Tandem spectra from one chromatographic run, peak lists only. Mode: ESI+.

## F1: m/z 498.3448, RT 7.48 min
strong (>30%): 183.9621 479.2443 480.2328
medium (5-30%): 104.0087 184.9904 185.9979 478.3180
weak (<5%): 105.0770

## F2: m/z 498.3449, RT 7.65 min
strong (>30%): 480.2816
medium (5-30%): 104.0422 184.0254 185.0243 186.0095 479.3129
weak (<5%): 105.0122 478.2938

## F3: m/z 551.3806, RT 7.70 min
strong (>30%): 104.1069 492.3083
medium (5-30%): 146.9819 551.3818
weak (<5%): 346.3334

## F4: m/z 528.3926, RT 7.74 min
strong (>30%): 104.1067 184.0734
medium (5-30%): 144.8964 510.3847 511.3851
weak (<5%): 351.1537 388.1127 404.7268 419.2757 458.5429 477.1185

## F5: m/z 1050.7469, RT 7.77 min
strong (>30%): 104.1069 184.0734 522.3561 529.3996
medium (5-30%): 504.3457 511.3891
weak (<5%): 124.9999 258.1104 339.2891 346.3340 528.3928

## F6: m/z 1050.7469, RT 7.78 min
strong (>30%): 522.2762 529.3392
medium (5-30%): 504.3154 511.3463 536.3224 543.3465 625.3849 632.4444
weak (<5%): 523.2978 528.6772 631.6172 991.6768 1032.6971

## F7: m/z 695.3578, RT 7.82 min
strong (>30%): 545.3438 552.3615 555.1138 560.3178 619.4713 637.4125 657.3743 659.3404 677.4943 678.9301 684.5068 686.8836
medium (5-30%): 287.0367 335.2738 377.7463 381.0725 417.1997 537.5978 544.3687 551.4163 556.1956 602.5546 603.2877 607.2473 611.3915 647.5786 656.7476 668.0164

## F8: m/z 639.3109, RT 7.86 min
strong (>30%): 583.2488
medium (5-30%): 394.0900 395.0915 526.1838 527.1865 582.2464 639.3123
weak (<5%): 337.0242 338.0271 339.0281 393.0867 470.1224 471.1248 525.1843 581.2438

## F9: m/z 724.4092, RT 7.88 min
strong (>30%): 637.2108 638.2661
medium (5-30%): 240.1281 475.1785 659.3006 664.4642 665.3865 668.1713 675.5157 715.7034
weak (<5%): 268.0017 369.1866 376.2686 436.2031 544.0995 545.6576 581.2174 588.0119 591.4311 648.5084 660.4813 677.4056 678.4135 689.7664 698.9056 705.9473 706.5629 707.4603

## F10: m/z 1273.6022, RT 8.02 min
strong (>30%): 581.1682 637.1986
medium (5-30%): 525.1209
weak (<5%): 469.0919

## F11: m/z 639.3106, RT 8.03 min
strong (>30%): 583.2487
medium (5-30%): 394.0902 395.0919 526.1847 527.1863 582.2460 639.3117
weak (<5%): 337.0230 338.0270 339.0286 393.0867 470.1226 471.1228 525.1901

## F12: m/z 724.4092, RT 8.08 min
strong (>30%): 588.2449 638.2230 639.2460 661.2914 664.3871 665.3530 675.1500 706.5145 707.3666
medium (5-30%): 297.6951 310.2750 375.9981 443.8461 506.0922 531.8542 534.2659 574.2709 617.8563 621.1973 625.9415 640.2547 655.2302 659.4040 666.2127 679.4003 689.3819 690.3936 705.6655

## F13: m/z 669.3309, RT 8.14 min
strong (>30%): 369.1829 557.2072 613.2693 669.3322
medium (5-30%): 181.0263 245.0941 283.1096 313.1202
weak (<5%): 175.0156 189.0313 227.0472 231.0784 239.0470 241.0630 257.0575 295.1098 297.1256 327.1358 339.1723 353.1879 370.1862 383.1985 501.1447 614.2799

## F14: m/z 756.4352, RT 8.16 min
strong (>30%): 669.3322
medium (5-30%): 369.1820 557.1964 613.2674 756.4364
weak (<5%): 101.8778 115.0357 144.1183 157.1038 178.0823 213.2585 276.8078 284.3350 319.0370 320.0167 635.9803

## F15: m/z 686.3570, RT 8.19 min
strong (>30%): 184.0733 386.2092 401.2109 468.1461
medium (5-30%): 127.8826 156.8520 171.9591 181.7943 248.1103 409.3134 475.1240 564.3837 565.6335 643.4794 644.8970

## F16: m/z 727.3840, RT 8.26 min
strong (>30%): 613.2678 669.3317 727.3862
medium (5-30%): 369.1817
weak (<5%): 101.8888 133.8667 134.9859 214.9409 226.8889 256.2852 338.0653 442.4383 446.2259 486.8122 564.7182 571.6120 672.9288

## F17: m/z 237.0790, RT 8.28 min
strong (>30%): 219.2577
medium (5-30%): 95.1034 104.1188 121.0702 134.9894 146.1747 161.1986 177.2073 179.1299
weak (<5%): 71.0902 81.1133 93.0512 133.0687 136.9489 150.9699 169.0341 173.1011 175.1481 180.9801 193.2317 201.2153 205.2437 207.0743 209.1919

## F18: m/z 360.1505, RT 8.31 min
strong (>30%): 343.2200
medium (5-30%): 118.9924 165.0069 192.9819 241.2247 255.1454 274.9242 286.2640 297.1363 300.8156 302.2180 311.1579 318.9577 342.3516
weak (<5%): 132.0744 135.9968 156.9141 224.1131 226.2360 229.2243 230.1679 231.9388 237.2518 287.3450 315.2847 332.2276 344.6656 358.0896

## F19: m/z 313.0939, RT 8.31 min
strong (>30%): 313.0959
medium (5-30%): 209.0290 225.0269 225.0415 226.0433 227.0396 241.0378 243.0346
weak (<5%): 91.0383 107.0523 109.0494 163.0604 207.0323 208.0324 210.0128 211.0076 223.0275 224.0276 226.9991 227.0075 229.0186 242.0383 271.1662

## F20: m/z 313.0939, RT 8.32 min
strong (>30%): 85.0721 209.0828 224.1427 225.1329
medium (5-30%): 73.0876 83.0641 89.1196 137.1086 169.1075 171.2182 207.1847 208.0299 211.0729 223.1092 226.1776 227.0836 239.1241 241.0817 243.1117 257.3138 271.2733 277.0941 281.1895
weak (<5%): 109.1210 165.1059 181.2117 243.9259 296.1491

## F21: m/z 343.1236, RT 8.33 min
strong (>30%): 262.8883 282.2436
medium (5-30%): 96.0894 128.9557 225.7617 240.2330 248.9744 255.1200 266.7197 322.1608

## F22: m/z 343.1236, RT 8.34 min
strong (>30%): 240.1726 255.1478 282.2951 301.9421 325.1827
medium (5-30%): 123.0498 137.1574 155.0273 175.1538 181.0357 183.1180 208.9420 210.0683 211.1141 223.0260 243.0238 247.2307 262.8405 265.1709 269.0240 273.1551 281.0081 283.3327 285.0752 286.1937 297.1598 301.1349 326.0572

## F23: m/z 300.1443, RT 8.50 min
strong (>30%): 282.3281 283.3391
medium (5-30%): 114.0598 139.1172 146.0574 168.1611 184.2111 199.0808 200.1627 254.2873 264.2708 265.1827
weak (<5%): 109.0700 136.1802 138.0691 149.1635 156.9806 159.1175 180.1892 185.1344 186.0824 214.9599 226.2038 239.1328 242.2245 247.0684 285.3000 288.0439

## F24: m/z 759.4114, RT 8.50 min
strong (>30%): 401.2089 701.3579
medium (5-30%): 184.0734 241.0624 245.0939 371.1986
weak (<5%): 185.0775 189.0316 221.0850 283.2645 299.0630 301.1584 645.2947 661.4402 703.3988 759.4022

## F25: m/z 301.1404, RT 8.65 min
strong (>30%): 240.1989
medium (5-30%): 213.0251 227.1210 245.1064 283.2699
weak (<5%): 81.0915 97.0556 122.8926 132.9856 153.1463 157.1887 171.0961 175.1888 195.2216 200.1313 205.7763 211.0670 223.0887 231.1021 240.9147 242.1516 255.1635 268.3314 269.2380 272.7542 284.1861

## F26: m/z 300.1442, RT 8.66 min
strong (>30%): 282.1421 283.2197
medium (5-30%): 99.9874 124.0634 141.0780 152.0576 181.9381 202.1731 213.0850 226.1164 236.1098 239.9537 241.1327 243.2299 251.1424 255.2637 257.1540 258.2028 264.2777 265.1942 268.2708 270.1692 272.1806 286.0854
weak (<5%): 84.9020 123.0171 247.2898 267.1498

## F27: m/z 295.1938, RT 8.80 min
strong (>30%): 263.3188 277.2198
medium (5-30%): 97.0613 109.0442 111.0787 123.0091 124.9348 135.0295 148.9471 199.1617 207.0355 213.0700 235.1245 237.2120 245.1873 249.2838 253.1657 276.2337 278.2309
weak (<5%): 95.0026 137.1354 153.0959 169.1506 177.1317 179.2036 193.2090 221.2146 233.1371

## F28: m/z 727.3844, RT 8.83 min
strong (>30%): 669.2468 709.4650
medium (5-30%): 300.1191 324.1104 347.1714 427.2122 431.3138 519.2047 540.3376 573.3556 583.1359 591.3344 607.4795 626.1141 629.4907 633.4373 639.2900 642.2747 653.2160 654.5587 667.5418 679.1783 683.4750 693.4476 699.4458 706.7776 708.7783 710.4736

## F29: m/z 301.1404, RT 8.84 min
strong (>30%): 301.1429
weak (<5%): 106.0632 240.2325 245.0800

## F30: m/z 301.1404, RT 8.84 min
strong (>30%): 240.1242 301.1377
medium (5-30%): 171.1248 283.2206 284.1538
weak (<5%): 95.0553 123.1110 134.0473 197.0243 241.1729 245.0865 255.2596 257.1942 259.1529 265.3110 273.1937

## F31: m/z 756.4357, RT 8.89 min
strong (>30%): 669.3038
medium (5-30%): 538.3481 613.2306 636.3788 658.5089 671.3042 697.5844 698.4885 713.5159 720.2748 737.6803 738.4981 739.6437
weak (<5%): 358.3077 454.9849 473.9108 540.2158 546.4226 619.6427 635.2439 655.3763 662.3632 670.5324 681.5463 693.3400 696.5954 699.4845 721.4370

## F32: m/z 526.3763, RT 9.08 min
strong (>30%): 508.3397
medium (5-30%): 184.0471 185.0594 186.0472 507.3815
weak (<5%): 506.3541

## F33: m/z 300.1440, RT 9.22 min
strong (>30%): 282.1902 283.2089
medium (5-30%): 168.1605 207.0226 240.0926 242.0536 264.1507 265.1642 291.3156
weak (<5%): 89.0968 112.1283 127.0092 135.0979 165.0844 169.0894 170.0164 181.1780 184.1949 199.1772 206.1364 214.0997 230.1724 245.0262 254.1862 263.0386

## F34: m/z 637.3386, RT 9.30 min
strong (>30%): 353.1880 581.2243 581.2960 637.3444
medium (5-30%): 165.0313 241.0629 297.1252 337.0242 393.0869 525.1698 525.2329
weak (<5%): 147.1169 229.0989 239.0464 239.0836 295.1093 469.1150 581.0127 581.0549 581.0965 581.4383 581.4773 581.5203

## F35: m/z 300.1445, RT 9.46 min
strong (>30%): 282.3045 283.1635
medium (5-30%): 168.0827 200.0815 205.0809 206.1447 240.2534 241.1122 246.2436 259.2179 263.9267 265.0732 266.2956 280.1750
weak (<5%): 71.0674 98.0463 114.1032 117.0549 124.0388 131.9458 166.0858 171.0027 212.1443 228.2253 237.9453 239.1141 249.2650 257.1674

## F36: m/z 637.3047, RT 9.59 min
strong (>30%): 393.0198 581.1700
medium (5-30%): 336.9476 412.9767 469.0425 525.1080
weak (<5%): 306.9644 363.1187 449.0482

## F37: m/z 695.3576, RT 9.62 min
strong (>30%): 457.1691 610.0399 621.3497 635.3156 637.3425 677.2968 678.2552
medium (5-30%): 345.0580 407.2157 437.3502 448.7858 465.3143 505.4818 547.4177 559.1962 563.2927 565.3091 575.2350 577.4051 597.3370 618.3959 619.5040 634.2020 640.4781 651.4119 659.3793 666.0494 684.3048

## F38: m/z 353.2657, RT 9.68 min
strong (>30%): 123.0542 151.0291 230.1126 293.1871 317.3224 335.1388
medium (5-30%): 95.1025 97.0854 109.0613 111.1138 137.0935 149.0483 165.1749 170.9348 173.1224 179.0439 191.1790 193.0763 221.1288 233.1631 237.2470 261.0692 265.2472 275.2253 295.1061 307.0330 309.2535 336.2113

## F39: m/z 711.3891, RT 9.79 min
strong (>30%): 653.2454
medium (5-30%): 369.1068 652.6193
weak (<5%): 447.1080 597.3203 626.2061 651.4098 693.4674

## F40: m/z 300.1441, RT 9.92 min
strong (>30%): 282.1335 283.2059
medium (5-30%): 150.1088 170.9297 240.2188 242.9391 259.1281 265.1312 273.8444 291.8074
weak (<5%): 95.0518 97.0339 98.1272 111.0105 113.1351 140.0283 141.8746 154.1832 158.8838 168.1710 169.1487 195.1194 211.0695 216.2000 227.1738 244.1325 244.9263 258.0088

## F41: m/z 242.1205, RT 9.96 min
strong (>30%): 81.0596 182.1747 200.1068 224.1843 225.2222
medium (5-30%): 86.1090 95.1219 109.0380 124.0932 150.0758 164.0728 169.1033 181.2159 183.1355 185.0580 187.0511 197.2441 198.1711 204.9931 208.2272 214.1042 223.1923
weak (<5%): 83.0421 100.1400 128.1003 160.1084 166.0972 171.9838

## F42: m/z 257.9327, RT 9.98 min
strong (>30%): 240.1415 241.0817
medium (5-30%): 96.0845 128.1075 155.0938 183.0663 186.1758 198.2328 201.0893 207.0477 208.2182 210.0753 216.0236 221.2028
weak (<5%): 63.0786 86.1039 89.0273 107.9832 115.9979 129.9647 135.1108 146.8310 174.1094 200.1057 215.1030 224.8339 226.2689 230.2623

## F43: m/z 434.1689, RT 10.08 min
strong (>30%): 384.9970
medium (5-30%): 236.9898 416.8579
weak (<5%): 415.2462

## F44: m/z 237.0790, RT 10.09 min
strong (>30%): 177.2064 179.0514 219.0488
medium (5-30%): 104.0681 113.0220 121.0909 123.1336 135.1186 137.1098 191.0312 201.0312 205.1595 219.8042
weak (<5%): 81.1147 83.0115 96.9988 127.0488 139.0583 143.0042 145.0324 148.8635 161.1802 163.0864 167.1709 171.0349 178.1986 195.1032 209.1320

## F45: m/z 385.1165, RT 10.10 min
strong (>30%): 163.0606
medium (5-30%): 149.0449 181.0712 281.0514 299.0618
weak (<5%): 146.0926 147.0656 237.0795 297.0461 324.3240 385.1184

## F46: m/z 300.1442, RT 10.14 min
strong (>30%): 282.2391 283.1999
medium (5-30%): 97.1294 106.0485 106.9448 114.0986 138.0855 140.0873 155.1547 168.0517 200.1678 212.1054 228.0647 240.2251 241.1025 245.1731 255.2454 264.1850
weak (<5%): 90.0051 113.1092 121.0159 153.0492 190.0798 194.1644 242.1531 244.2001 258.1836 284.1864

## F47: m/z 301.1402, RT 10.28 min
strong (>30%): 240.2937
medium (5-30%): 187.1139 243.1190 245.1117 273.2120 283.2239
weak (<5%): 105.0558 113.0963 123.1190 135.1772 139.0282 151.0078 165.1399 173.0385 176.9271 185.1330 189.1229 197.2313 213.1360 215.0008 217.0057 227.2714 241.2761 255.1837 257.1227 284.2112

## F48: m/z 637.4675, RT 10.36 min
strong (>30%): 581.2292 629.0038
medium (5-30%): 377.7603 502.8560
weak (<5%): 177.1838 221.1461 243.1676 265.1688 295.9002 309.3077 317.8632 333.7712 341.3406 355.7355 385.4211 399.7264 421.7420 494.3965 525.1514 576.0604 584.8550 585.4821 606.8511 607.5323 619.4551 620.5861

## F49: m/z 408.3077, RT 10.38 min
strong (>30%): 362.3825 390.2549 391.1617
medium (5-30%): 113.0956 146.1094 209.0226 221.1544 223.1455 249.1719 264.1533 266.1617 319.2483 323.1437 344.9681 348.2606 349.2934 366.9193 372.2309 373.2870 376.3231 396.6784 399.9618
weak (<5%): 164.1470 189.2402 225.1110 324.0038 350.1537 361.3774

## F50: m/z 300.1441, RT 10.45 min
strong (>30%): 240.1220 283.2366
medium (5-30%): 80.0720 88.0875 99.1214 109.1352 124.0849 127.0215 138.9954 149.0583 152.1482 168.1057 171.0375 174.2104 191.8420 199.1693 200.2145 218.2479 225.1719 231.1729 238.1743 241.1244 245.0184 252.7532 264.2904 265.1606 268.2545 273.2950

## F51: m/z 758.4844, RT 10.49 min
strong (>30%): 184.0733 575.4279 699.4192
medium (5-30%): 120.9658 221.0849 281.0518 299.0610 341.0180 355.0715 357.1474 359.0284 374.2058 385.2739 407.2556 415.0374 429.0906 505.2324 699.9124 702.4047
weak (<5%): 146.9815 149.0460 282.2762 283.2631 388.1412 408.4962 512.5814 591.6566 646.3318

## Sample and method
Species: Homo sapiens
Mass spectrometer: LTQ Velos ETD
This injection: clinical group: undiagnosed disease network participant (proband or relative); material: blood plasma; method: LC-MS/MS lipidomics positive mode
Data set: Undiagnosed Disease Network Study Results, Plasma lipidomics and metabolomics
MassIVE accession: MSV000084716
